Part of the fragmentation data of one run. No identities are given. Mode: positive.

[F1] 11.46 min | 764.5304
158.966 4
218.920 3
226.952 17
265.961 2
728.495 3
736.897 2
737.086 4
743.749 3
744.004 3
764.529 100

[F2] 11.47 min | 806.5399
226.951 26
265.964 12
783.541 76
783.877 100
784.213 77
784.546 50
784.880 14
787.033 7
787.287 9
787.539 11

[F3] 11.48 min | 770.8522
158.966 15
226.953 100
294.938 7
362.928 22
430.914 15
754.017 13
754.265 14
754.509 16
754.772 10
755.017 7

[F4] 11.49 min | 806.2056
226.951 33
265.962 10
783.542 72
783.878 100
784.211 77
784.549 50
784.878 18
785.216 6
787.277 8
787.532 7

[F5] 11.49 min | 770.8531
158.964 16
226.953 100
294.939 8
362.928 19
430.914 15
754.016 11
754.264 16
754.519 13
754.763 9
769.018 7

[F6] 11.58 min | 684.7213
158.968 10
226.951 26
365.136 9
681.260 9
681.449 16
681.602 14
681.860 17
682.594 9
682.626 9
684.719 100

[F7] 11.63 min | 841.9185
158.966 9
226.953 88
294.938 9
362.925 30
430.915 24
783.542 14
783.877 18
784.211 12
822.568 11
841.919 100

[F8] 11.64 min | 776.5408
158.966 58
226.951 99
265.963 62
380.245 65
438.289 100
467.306 58
467.815 53
554.372 52
743.262 52
765.257 55

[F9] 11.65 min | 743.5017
90.978 12
158.965 15
226.951 85
265.963 100
706.735 13
706.983 13
728.080 20
728.284 18
728.489 22
743.509 100

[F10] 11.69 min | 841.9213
158.964 8
226.953 67
294.938 7
362.928 27
430.916 22
783.544 9
783.881 12
784.214 11
823.802 6
841.920 100

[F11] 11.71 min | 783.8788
226.953 1
765.018 1
765.271 1
765.515 2
765.771 1
766.023 1
780.030 1
780.280 1
783.878 100

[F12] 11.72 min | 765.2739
90.977 7
158.966 20
226.952 79
362.925 13
430.911 7
732.001 7
732.500 8
747.257 10
754.271 13
765.272 100

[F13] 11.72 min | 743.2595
129.988 13
158.966 14
197.975 10
226.952 61
265.965 64
401.939 10
728.086 12
728.498 10
731.992 9
743.256 100

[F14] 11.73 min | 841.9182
158.966 8
226.952 64
294.942 7
362.929 24
430.915 16
783.543 10
783.877 8
784.213 9
824.064 6
841.920 100

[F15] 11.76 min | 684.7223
158.962 5
226.952 16
681.252 9
681.459 12
681.655 7
681.859 4
682.443 5
682.616 9
684.718 100

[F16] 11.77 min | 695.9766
158.965 14
216.925 21
218.920 11
226.952 45
681.648 9
692.662 9
692.867 12
693.063 18
693.470 9
695.974 100

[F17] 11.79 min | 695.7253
158.964 8
216.922 12
218.919 9
226.952 26
352.902 7
681.467 7
692.871 9
693.065 11
693.264 10
695.725 100

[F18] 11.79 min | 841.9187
158.965 8
226.952 58
294.941 8
362.928 23
430.915 15
783.537 6
783.876 10
784.210 11
823.807 6
841.920 100

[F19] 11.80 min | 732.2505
158.965 25
226.952 81
362.928 10
695.975 11
702.067 9
719.077 12
719.276 12
719.481 13
719.876 10
732.246 100

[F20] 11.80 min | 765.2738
90.979 9
158.965 17
226.952 77
362.927 26
732.244 14
732.500 12
747.265 8
754.011 8
754.260 11
765.268 100

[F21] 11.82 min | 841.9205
158.964 5
226.952 49
294.939 7
362.927 19
430.916 19
783.543 4
783.882 9
784.217 5
823.811 4
841.920 100

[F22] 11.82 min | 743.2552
90.978 9
129.989 14
158.965 13
197.977 7
226.953 71
265.964 60
266.966 9
728.287 13
740.501 8
743.256 100

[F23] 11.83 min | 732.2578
158.968 14
226.951 73
362.925 11
695.978 16
696.235 9
701.868 13
719.072 12
719.474 9
719.878 12
732.248 100

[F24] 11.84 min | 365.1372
90.978 100
105.032 3
158.965 76
226.954 35
243.098 6
365.138 78

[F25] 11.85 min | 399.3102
90.977 9
129.988 26
158.966 3
265.963 5
397.327 3
399.310 100

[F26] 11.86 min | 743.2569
158.965 17
197.978 9
226.952 72
265.963 76
401.943 10
430.912 6
728.089 9
728.282 7
741.508 7
743.257 100

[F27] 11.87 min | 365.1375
90.978 89
158.965 98
163.077 3
226.954 37
243.100 6
363.213 3
365.138 100

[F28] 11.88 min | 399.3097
85.999 4
90.977 11
129.989 25
158.962 4
265.965 5
399.309 100

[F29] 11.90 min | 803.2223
226.952 26
783.543 72
783.879 100
784.213 54
784.547 23
784.888 9
790.540 6
790.793 8
801.539 15
803.227 51

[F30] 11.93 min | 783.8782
226.952 2
265.961 1
765.018 2
765.271 3
765.528 2
765.770 2
780.038 2
780.283 2
780.541 2
783.879 100

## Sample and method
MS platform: impact
Method: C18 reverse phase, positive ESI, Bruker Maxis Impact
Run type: blank
Data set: SEED Grants - - Fecal
